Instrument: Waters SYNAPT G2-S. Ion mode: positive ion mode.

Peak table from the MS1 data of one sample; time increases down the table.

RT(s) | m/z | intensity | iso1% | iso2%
721 | 693.535 | 4.1e2 | - | -
721 | 233.079 | 3.3e2 | - | -
721 | 615.388 | 3.3e2 | - | -
721 | 605.392 | 2.8e2 | - | -
721 | 790.607 | 2.8e2 | - | -
721 | 663.496 | 2.7e2 | - | -
722 | 818.624 | 6.4e2 | 79 | -
722 | 720.528 | 6.0e2 | - | -
722 | 814.578 | 5.8e2 | - | -
722 | 783.604 | 5.3e2 | - | -
722 | 815.613 | 4.5e2 | - | -
722 | 181.116 | 4.0e2 | - | -
722 | 696.600 | 3.9e2 | - | -
722 | 817.628 | 3.8e2 | - | -
722 | 683.511 | 3.6e2 | - | -
722 | 381.110 | 3.5e2 | - | -
722 | 777.540 | 3.4e2 | - | -
722 | 695.592 | 2.6e2 | - | -
723 | 493.350 | 8.9e2 | - | -
723 | 792.675 | 3.7e2 | - | -
723 | 230.141 | 3.6e2 | - | -
723 | 786.579 | 2.6e2 | - | -
724 | 638.486 | 7.9e2 | - | -
724 | 770.563 | 6.2e2 | 78 | -
724 | 811.583 | 5.4e2 | - | -
724 | 646.466 | 3.5e2 | - | -
724 | 832.692 | 3.2e2 | - | -
724 | 555.386 | 3.1e2 | - | -
724 | 796.618 | 3.1e2 | - | -
724 | 368.424 | 3.0e2 | - | -
724 | 305.304 | 2.6e2 | - | -
724 | 946.755 | 2.6e2 | - | -
725 | 705.501 | 8.0e2 | - | -
725 | 667.454 | 6.6e2 | - | -
725 | 820.643 | 5.7e2 | - | -
725 | 770.560 | 5.2e2 | - | -
725 | 646.526 | 4.5e2 | - | -
725 | 735.538 | 4.0e2 | - | -
725 | 858.702 | 3.3e2 | - | -
725 | 651.480 | 3.1e2 | - | -
